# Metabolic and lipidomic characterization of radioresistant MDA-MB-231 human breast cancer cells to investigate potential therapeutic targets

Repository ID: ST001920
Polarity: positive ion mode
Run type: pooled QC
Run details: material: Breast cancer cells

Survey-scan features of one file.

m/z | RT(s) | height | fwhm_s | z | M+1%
1103.7 | 42 | 1.9e4 | 1 | - | -
843.0 | 42 | 1.8e4 | 7 | - | -
809.8 | 42 | 1.7e4 | 2 | - | -
1063.0 | 42 | 1.7e4 | 1 | - | -
623.1 | 42 | 1.7e4 | 3 | - | -
768.5 | 43 | 3.0e4 | 8 | - | -
1168.4 | 43 | 2.7e4 | 4 | - | -
1034.8 | 43 | 2.4e4 | 7 | - | -
986.6 | 43 | 1.8e4 | 2 | - | -
639.3 | 43 | 1.8e4 | 1 | - | -
1014.3 | 43 | 2.7e4 | 1 | - | -
774.7 | 43 | 2.7e4 | 10 | - | -
823.4 | 43 | 2.2e4 | 3 | - | -
1037.7 | 43 | 2.0e4 | 2 | 1 | 86
676.2 | 43 | 2.0e4 | 4 | - | -
776.9 | 43 | 2.0e4 | 7 | - | -
777.4 | 43 | 1.8e4 | 3 | - | -
791.3 | 43 | 1.8e4 | 1 | - | -
610.5 | 43 | 3.4e4 | 3 | - | -
759.6 | 43 | 2.2e4 | 1 | - | -
806.0 | 43 | 2.1e4 | 2 | - | -
1039.6 | 43 | 1.9e4 | 3 | - | -
591.1 | 43 | 1.9e4 | 3 | - | -
792.5 | 43 | 1.8e4 | 11 | - | -
616.7 | 43 | 1.8e4 | 2 | - | -
687.5 | 43 | 1.8e4 | 1 | - | -
595.2 | 43 | 3.5e4 | 4 | - | -
748.5 | 43 | 2.1e4 | 10 | - | -
782.9 | 43 | 1.8e4 | 1 | - | -
1020.8 | 43 | 1.7e4 | 1 | - | -
785.2 | 43 | 3.6e4 | 2 | - | -
815.4 | 43 | 2.9e4 | 5 | - | -
833.5 | 43 | 2.7e4 | 4 | - | -
985.3 | 43 | 2.4e4 | 1 | 1 | 98
627.0 | 43 | 2.2e4 | 12 | - | -
564.5 | 43 | 2.2e4 | 1 | - | -
775.9 | 43 | 2.1e4 | 1 | - | -
748.7 | 43 | 2.0e4 | 1 | - | -
744.4 | 43 | 1.9e4 | 7 | - | -
1099.9 | 43 | 1.8e4 | 2 | - | -
592.8 | 43 | 3.1e4 | 15 | - | -
746.4 | 43 | 2.9e4 | 5 | - | -
832.1 | 43 | 2.3e4 | 4 | - | -
772.7 | 43 | 2.2e4 | 9 | - | -
783.6 | 43 | 2.1e4 | 10 | - | -
730.5 | 43 | 1.9e4 | 7 | - | -
960.8 | 43 | 1.8e4 | 3 | - | -
773.3 | 43 | 1.8e4 | 6 | - | -
532.2 | 43 | 3.2e4 | 5 | - | -
833.9 | 43 | 2.4e4 | 3 | - | -
795.8 | 43 | 2.3e4 | 3 | - | -
822.3 | 43 | 2.2e4 | 7 | - | -
825.9 | 43 | 2.0e4 | 13 | - | -
835.3 | 43 | 1.9e4 | 16 | - | -
946.4 | 43 | 1.9e4 | 2 | - | -
577.2 | 43 | 1.8e4 | 1 | - | -
1038.0 | 43 | 1.8e4 | 1 | - | -
895.3 | 43 | 2.7e4 | 2 | - | -
796.6 | 43 | 2.5e4 | 3 | - | -
1042.1 | 43 | 2.2e4 | 7 | 1 | 80
688.1 | 43 | 1.9e4 | 3 | - | -
685.1 | 43 | 1.9e4 | 8 | - | -
537.4 | 43 | 1.8e4 | 3 | - | -
639.9 | 43 | 1.7e4 | 5 | - | -
599.9 | 43 | 1.7e4 | 5 | - | -
686.1 | 44 | 2.4e4 | 11 | - | -
822.6 | 44 | 2.4e4 | 11 | - | -
615.1 | 44 | 2.3e4 | 7 | 1 | 54
733.2 | 44 | 1.9e4 | 1 | - | -
687.1 | 44 | 1.8e4 | 9 | - | -
504.7 | 44 | 1.8e4 | 1 | - | -
721.4 | 44 | 2.6e4 | 4 | 1 | 56
718.4 | 44 | 2.1e4 | 8 | - | -
1039.1 | 44 | 1.8e4 | 3 | 1 | 102
810.5 | 44 | 2.8e4 | 7 | - | -
685.0 | 44 | 2.4e4 | 3 | - | -
1169.1 | 44 | 1.9e4 | 1 | - | -
598.7 | 44 | 1.9e4 | 18 | - | -
831.3 | 44 | 1.8e4 | 7 | - | -
686.3 | 44 | 1.7e4 | 1 | - | -
752.4 | 44 | 1.7e4 | 4 | - | -
806.3 | 44 | 2.3e4 | 10 | - | -
684.2 | 44 | 2.2e4 | 4 | - | -
746.0 | 44 | 2.2e4 | 1 | - | -
627.4 | 44 | 2.0e4 | 4 | - | -
749.7 | 44 | 1.9e4 | 1 | - | -
763.5 | 44 | 1.8e4 | 1 | - | -
763.8 | 44 | 1.7e4 | 1 | - | -
768.1 | 44 | 1.7e4 | 2 | - | -
733.5 | 44 | 3.5e4 | 8 | - | -
774.9 | 44 | 3.1e4 | 11 | 1 | 59
789.7 | 44 | 2.5e4 | 1 | - | -
815.7 | 44 | 2.3e4 | 6 | - | -
896.8 | 44 | 2.0e4 | 2 | - | -
616.8 | 44 | 2.0e4 | 12 | - | -
1056.1 | 44 | 1.8e4 | 4 | 1 | 87
835.3 | 44 | 1.7e4 | 2 | - | -
576.5 | 44 | 3.0e4 | 6 | - | -
782.5 | 44 | 2.9e4 | 7 | - | -
611.4 | 44 | 2.6e4 | 3 | - | -
